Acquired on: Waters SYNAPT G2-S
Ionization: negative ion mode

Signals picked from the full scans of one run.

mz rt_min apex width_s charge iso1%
270.077 5.98 1.6e3 3 - -
209.094 5.98 1.4e3 7 - -
390.993 5.98 8.8e2 6 - -
339.102 5.98 8.4e2 5 - -
372.999 5.98 7.7e2 7 - -
455.188 5.98 7.6e2 5 - -
271.108 5.98 6.6e2 9 - -
257.129 5.98 5.5e2 5 - -
395.081 5.98 5.3e2 6 - -
440.988 5.98 3.7e2 8 - -
144.046 5.99 3.2e3 10 1 14
1162.492 5.99 7.9e2 4 - -
263.005 5.99 7.4e2 9 - -
165.056 5.99 7.3e2 8 - -
819.879 5.99 5.4e2 6 2 95
267.087 5.99 5.3e2 7 - -
271.875 5.99 3.8e2 23 - -
633.291 6.03 2.4e3 5 - -
381.191 6.03 1.6e3 8 - -
329.102 6.03 1.3e3 5 - -
229.108 6.03 7.2e2 5 - -
514.297 6.04 3.2e3 4 1 31
359.020 6.04 3.0e3 17 1 21
389.030 6.04 2.3e3 7 1 21
241.087 6.04 1.3e3 8 - -
494.993 6.04 1.1e3 17 - -
251.089 6.04 9.1e2 6 - -
199.097 6.04 7.2e2 5 - -
536.282 6.04 6.7e2 5 - -
1000.442 6.04 4.3e2 8 - -
974.358 6.07 1.8e3 6 1 36
427.007 6.07 1.4e3 16 1 27
546.987 6.07 9.9e2 7 - -
996.342 6.07 8.8e2 6 - -
411.011 6.07 8.6e2 7 - -
383.205 6.07 7.9e2 18 - -
135.045 6.07 6.6e2 11 - -
478.999 6.07 6.5e2 10 - -
365.232 6.07 5.6e2 5 - -
255.069 6.07 5.6e2 5 - -
614.974 6.07 5.0e2 7 - -
420.989 6.07 4.2e2 5 - -
812.307 6.09 2.0e3 6 1 38
928.354 6.09 1.7e3 6 1 43
418.690 6.09 1.4e3 6 2 47
397.096 6.09 1.3e3 8 - -
834.289 6.09 1.3e3 5 1 43
880.296 6.09 1.1e3 6 - -
902.276 6.09 8.3e2 7 - -
1042.348 6.09 7.5e2 5 - -
327.123 6.09 7.1e2 4 - -
766.303 6.09 6.6e2 6 - -
423.074 6.09 5.6e2 5 - -
948.280 6.09 5.3e2 5 - -
1021.462 6.09 4.3e2 6 1 75
370.983 6.11 1.6e3 8 1 19
367.049 6.11 1.5e3 8 - -
239.128 6.11 1.3e3 6 - -
364.996 6.11 1.2e3 13 - -
438.971 6.11 1.0e3 9 - -
830.355 6.11 6.5e2 5 - -
347.114 6.11 5.5e2 5 - -
351.054 6.12 2.7e3 14 1 17
399.057 6.12 1.1e3 3 - -
876.365 6.12 9.4e2 4 - -
235.064 6.12 7.1e2 5 - -
383.044 6.12 5.5e2 7 - -
321.079 6.14 4.0e3 4 - -
351.217 6.14 2.4e3 4 - -
419.204 6.14 1.1e3 5 1 39
325.108 6.14 7.8e2 7 - -
323.139 6.14 7.5e2 4 - -
904.359 6.14 6.8e2 6 - -
462.236 6.14 6.0e2 5 - -
664.375 6.14 5.9e2 5 - -
465.184 6.14 5.7e2 5 - -
344.114 6.14 4.4e2 9 - -
498.251 6.16 2.1e3 3 - -
822.391 6.16 1.1e3 4 - -
742.306 6.16 1.0e3 7 - -
339.045 6.16 6.2e2 16 - -
566.238 6.16 4.4e2 7 - -
810.372 6.16 4.3e2 8 - -
303.124 6.18 3.0e3 5 1 18
367.212 6.18 2.1e3 4 - -
189.017 6.18 1.6e3 4 - -
121.030 6.18 1.6e3 5 - -
250.987 6.18 1.2e3 4 - -
598.267 6.18 9.8e2 5 - -
379.211 6.18 5.8e2 4 - -
221.082 6.18 4.3e2 24 - -
393.064 6.19 4.1e3 8 1 22
435.199 6.19 1.1e3 8 - -
575.268 6.19 8.7e2 5 - -
808.314 6.19 5.8e2 4 - -
540.253 6.19 4.3e2 8 - -
287.149 6.21 2.8e3 6 - -
251.049 6.21 2.1e3 6 1 16
287.055 6.21 2.0e3 5 1 13
309.132 6.21 2.0e3 5 - -
363.181 6.21 1.8e3 10 1 33
403.088 6.21 1.5e3 5 - -
806.361 6.21 1.5e3 7 1 44
696.299 6.21 1.2e3 4 1 24
315.134 6.21 1.0e3 8 - -
524.205 6.21 7.6e2 3 - -
431.169 6.21 6.3e2 5 - -
1105.536 6.21 6.3e2 7 - -
377.119 6.21 6.1e2 6 - -
388.179 6.21 4.1e2 12 - -
985.426 6.23 3.8e3 5 2 99
284.129 6.23 1.1e3 6 - -
343.138 6.23 1.0e3 7 - -
154.947 6.23 8.6e2 122 - -
482.200 6.23 8.4e2 9 - -
413.209 6.23 7.4e2 5 - -
284.057 6.23 6.8e2 7 - -
163.061 6.23 6.5e2 5 - -
414.212 6.23 4.8e2 6 - -
367.175 6.26 6.7e2 13 - -
438.237 6.26 6.3e2 7 - -
203.033 6.27 2.0e3 5 - -
399.052 6.27 1.6e3 6 - -
287.038 6.27 1.2e3 6 - -
339.008 6.27 9.6e2 5 - -
389.163 6.27 6.2e2 10 - -
541.335 6.29 5.9e2 4 - -
125.098 6.31 3.5e3 4 - -
345.054 6.31 2.4e3 5 - -
544.293 6.31 2.1e3 5 - -
413.041 6.31 1.9e3 4 - -
481.029 6.31 9.8e2 4 - -
419.165 6.31 7.6e2 4 - -
676.333 6.31 7.3e2 4 - -
169.087 6.31 6.0e2 8 - -
365.197 6.31 5.0e2 10 - -
546.284 6.31 3.7e2 14 - -
443.218 6.32 3.4e3 5 - -
354.138 6.32 2.7e3 4 - -
822.391 6.32 2.6e3 4 - -
345.228 6.32 1.4e3 6 - -
367.049 6.32 1.2e3 6 1 20
313.144 6.32 8.4e2 4 - -
528.262 6.32 6.0e2 19 - -
351.085 6.32 4.8e2 5 - -
494.228 6.32 3.9e2 5 - -
171.103 6.34 1.1e3 6 - -
622.250 6.34 7.1e2 4 - -
138.020 6.34 5.5e2 4 - -
660.340 6.36 4.1e3 5 1 27
353.033 6.36 3.3e3 8 1 23
350.106 6.36 1.2e3 4 - -
267.122 6.36 1.2e3 6 - -
409.096 6.36 1.1e3 5 - -
403.095 6.36 8.3e2 6 - -
242.043 6.36 5.8e2 4 - -
413.215 6.36 4.7e2 9 - -
379.012 6.36 4.1e2 4 - -
787.234 6.38 2.1e3 9 - -
574.237 6.38 1.4e3 9 - -
626.296 6.38 1.2e3 9 - -
351.217 6.38 1.1e3 4 - -
855.222 6.38 1.0e3 7 - -
573.245 6.38 8.5e2 11 - -
708.216 6.38 7.5e2 7 - -
713.230 6.38 7.4e2 8 - -
734.213 6.38 7.0e2 7 1 51
514.343 6.38 6.7e2 3 - -
645.244 6.38 6.7e2 8 - -
249.111 6.38 5.3e2 6 - -
515.174 6.38 5.1e2 8 - -
505.314 6.38 4.9e2 6 - -
356.153 6.39 1.8e3 5 - -
458.206 6.39 8.4e2 5 - -
351.182 6.39 7.4e2 7 - -
515.205 6.39 6.9e2 7 - -
149.061 6.39 6.6e2 3 - -
788.227 6.39 6.1e2 8 - -
377.196 6.39 5.7e2 3 - -
145.087 6.39 4.5e2 9 - -
369.192 6.39 4.1e2 5 - -
381.227 6.41 4.1e3 5 - -
273.076 6.41 3.4e3 6 - -
536.264 6.41 2.1e3 7 1 27
484.273 6.41 2.0e3 8 - -
503.299 6.41 1.6e3 5 1 35
449.214 6.41 1.3e3 5 - -
173.118 6.41 9.0e2 4 - -
578.236 6.41 7.1e2 12 - -
241.105 6.41 6.5e2 8 - -
167.035 6.41 5.9e2 5 - -
644.240 6.44 2.7e3 9 - -
854.217 6.44 2.4e3 9 - -
1119.540 6.44 2.1e3 7 1 71
598.236 6.44 2.0e3 8 1 36
315.050 6.44 1.4e3 5 - -
1187.530 6.44 1.4e3 7 - -
922.204 6.44 9.7e2 8 1 32
666.224 6.44 8.1e2 6 - -
640.228 6.44 8.0e2 7 - -
614.208 6.44 7.5e2 8 - -
395.207 6.44 7.5e2 8 - -
542.277 6.44 7.0e2 8 - -
776.199 6.44 6.7e2 7 - -
802.198 6.44 6.0e2 7 - -
916.187 6.44 5.5e2 8 - -
621.254 6.44 4.9e2 6 - -
362.070 6.44 4.9e2 7 - -
379.175 6.44 4.4e2 13 - -
515.152 6.44 3.9e2 6 - -
740.230 6.44 3.8e2 6 - -
572.241 6.46 3.1e3 9 - -
712.226 6.46 2.2e3 9 - -
515.320 6.46 1.1e3 6 - -
848.200 6.46 1.0e3 8 - -
275.005 6.46 9.0e2 6 - -
515.414 6.46 8.7e2 7 - -
788.238 6.46 8.1e2 7 - -
515.346 6.46 7.1e2 7 - -
682.193 6.46 5.6e2 8 - -
333.132 6.46 5.4e2 14 - -
990.189 6.46 5.0e2 10 - -
265.109 6.46 4.5e2 7 - -
277.021 6.47 1.4e3 5 - -
609.766 6.47 1.2e3 3 - -
568.261 6.47 3.8e2 11 - -
658.325 6.49 1.4e3 4 - -
261.113 6.49 1.1e3 11 - -
331.118 6.49 9.1e2 10 - -
943.485 6.49 7.4e2 5 - -
378.201 6.49 6.8e2 4 - -
483.236 6.49 5.9e2 13 - -
327.134 6.49 5.6e2 8 - -
471.241 6.51 1.8e3 4 - -
257.081 6.51 1.2e3 6 - -
267.159 6.51 1.1e3 5 - -
273.170 6.51 8.4e2 9 - -
365.195 6.51 7.6e2 6 - -
612.241 6.51 4.9e2 23 - -
466.234 6.51 3.9e2 13 - -
211.043 6.52 2.3e3 4 - -
441.200 6.52 7.8e2 6 - -
437.171 6.52 6.3e2 5 - -
379.170 6.52 5.3e2 11 - -
534.248 6.52 4.9e2 6 - -
710.212 6.52 4.6e2 9 - -
533.274 6.52 4.5e2 12 - -
503.232 6.52 4.2e2 5 - -
716.227 6.54 3.3e3 5 1 30
784.216 6.54 2.0e3 5 1 40
570.225 6.54 1.1e3 5 - -
852.201 6.54 9.4e2 4 - -
364.183 6.54 6.5e2 8 - -
642.223 6.54 6.5e2 8 - -
273.061 6.54 6.4e2 19 - -
317.150 6.56 3.2e3 4 - -
343.212 6.56 3.1e3 19 1 18
365.233 6.56 2.4e3 5 - -
409.178 6.56 1.9e3 9 - -
411.200 6.56 1.6e3 13 - -
393.192 6.56 1.2e3 15 - -
301.144 6.56 1.2e3 4 - -
571.263 6.56 8.0e2 6 - -
433.221 6.56 7.1e2 5 - -
193.089 6.56 7.1e2 9 - -
630.331 6.56 5.0e2 6 - -
298.943 6.56 4.4e2 36 - -
542.247 6.56 4.3e2 4 - -
360.912 6.56 3.9e2 14 - -
353.051 6.58 2.9e3 5 - -
315.123 6.58 1.8e3 5 - -
347.243 6.58 1.5e3 5 - -
519.331 6.58 8.4e2 8 - -
383.206 6.58 6.7e2 18 - -
620.247 6.58 4.5e2 26 - -
293.139 6.58 4.4e2 13 - -
931.463 6.58 4.4e2 6 - -
337.074 6.59 2.6e3 4 - -
566.275 6.59 2.4e3 8 1 12
243.123 6.59 2.4e3 4 - -
415.139 6.59 2.0e3 4 - -
277.908 6.59 1.8e3 6 - -
265.106 6.59 1.7e3 5 - -
197.951 6.59 1.4e3 7 - -
361.222 6.59 6.5e2 23 - -
501.280 6.59 6.4e2 12 - -
440.190 6.62 1.9e3 10 - -
283.024 6.62 1.8e3 5 - -
344.058 6.62 9.5e2 7 - -
380.973 6.62 9.3e2 6 - -
381.191 6.62 9.2e2 21 - -
431.158 6.62 7.5e2 7 - -
410.179 6.62 5.8e2 8 - -
309.038 6.62 5.5e2 5 - -
221.080 6.62 4.3e2 10 - -
375.165 6.62 4.1e2 6 - -
102.972 6.62 3.8e2 13 - -
313.108 6.64 4.0e3 7 1 19
423.274 6.64 2.5e3 9 - -
224.047 6.64 1.3e3 3 - -
309.100 6.64 1.3e3 5 - -
252.042 6.64 8.1e2 3 - -
223.040 6.64 8.0e2 4 - -
442.190 6.64 8.0e2 6 - -
349.201 6.64 5.7e2 11 - -
536.262 6.64 4.7e2 5 - -
415.227 6.64 4.5e2 11 - -
379.212 6.66 3.8e3 6 - -
447.198 6.66 1.2e3 7 - -
471.223 6.66 8.9e2 7 - -
345.100 6.66 5.7e2 12 - -
524.274 6.66 5.3e2 22 - -
545.278 6.67 7.8e2 31 - -
631.309 6.67 7.0e2 5 - -
503.334 6.67 6.5e2 5 - -
546.282 6.67 5.7e2 18 - -
149.024 6.69 3.0e3 4 - -
461.168 6.69 2.0e3 4 1 32
323.052 6.69 8.2e2 5 - -
517.316 6.69 7.0e2 5 - -
570.313 6.69 4.3e2 8 - -
435.198 6.71 1.7e3 4 - -
441.213 6.71 1.2e3 5 1 31
463.194 6.71 5.5e2 6 - -
413.162 6.71 4.5e2 7 - -
862.942 6.71 3.8e2 4 2 101
489.320 6.72 3.3e3 4 1 32
557.306 6.72 1.6e3 6 1 37
213.113 6.72 1.6e3 4 - -
281.100 6.72 9.2e2 4 - -
409.187 6.72 8.0e2 10 - -
401.158 6.72 7.4e2 17 - -
178.051 6.72 6.0e2 11 - -
271.060 6.72 6.0e2 5 - -
341.149 6.72 4.4e2 4 - -
415.177 6.72 3.9e2 24 - -
822.393 6.74 2.1e3 7 1 47
319.166 6.74 2.0e3 4 - -
171.103 6.74 1.8e3 9 - -
351.182 6.74 6.0e2 8 - -
327.217 6.74 5.9e2 6 - -
385.221 6.74 5.2e2 25 - -
325.069 6.76 2.2e3 5 - -
121.029 6.76 1.9e3 5 - -
492.240 6.76 1.5e3 9 - -
693.309 6.76 1.4e3 8 1 45
664.848 6.76 1.1e3 6 - -
109.029 6.76 8.8e2 3 - -
596.248 6.76 5.7e2 23 - -
237.112 6.78 8.2e2 6 - -
371.154 6.78 6.5e2 12 - -
275.092 6.78 6.1e2 4 - -
306.918 6.78 5.1e2 9 - -
537.339 6.78 3.7e2 11 - -
269.175 6.80 2.3e3 4 - -
660.339 6.80 1.2e3 7 - -
251.092 6.80 1.1e3 7 - -
561.308 6.80 9.5e2 7 - -
356.154 6.80 8.3e2 9 - -
393.191 6.80 7.6e2 12 - -
494.287 6.80 5.4e2 7 - -
351.180 6.80 4.9e2 31 - -
505.315 6.80 4.0e2 13 - -
592.261 6.80 3.9e2 7 - -
285.076 6.82 3.5e3 6 - -
291.121 6.82 3.4e3 4 - -
634.262 6.82 1.9e3 5 - -
702.249 6.82 1.7e3 5 - -
227.090 6.82 1.6e3 5 - -
315.051 6.82 1.2e3 5 - -
547.292 6.82 1.2e3 12 - -
421.258 6.82 1.1e3 8 - -
361.140 6.82 7.0e2 5 - -
277.107 6.82 5.1e2 19 - -
569.275 6.82 4.4e2 9 - -
272.093 6.82 4.2e2 8 - -
507.202 6.84 3.2e3 4 - -
519.331 6.84 1.9e3 8 1 25
547.288 6.84 1.2e3 9 1 34
287.092 6.84 9.8e2 8 - -
343.117 6.84 9.5e2 4 - -
359.069 6.84 6.9e2 4 - -
604.251 6.84 6.4e2 12 - -
193.086 6.84 6.3e2 11 - -
293.101 6.84 5.5e2 11 - -
716.879 6.84 5.2e2 9 2 87
546.245 6.84 4.2e2 21 - -
494.256 6.86 2.8e3 5 1 36
183.103 6.86 1.9e3 4 - -
559.292 6.86 1.4e3 5 1 33
139.113 6.86 1.3e3 4 - -
587.318 6.86 9.3e2 9 - -
566.237 6.86 6.7e2 27 - -
563.244 6.86 5.5e2 8 - -
862.453 6.86 5.1e2 12 - -
487.235 6.87 4.0e3 5 1 26
572.241 6.87 3.9e3 4 1 28
1187.524 6.87 2.7e3 4 - -
598.237 6.87 2.4e3 4 - -
854.217 6.87 2.3e3 6 1 47
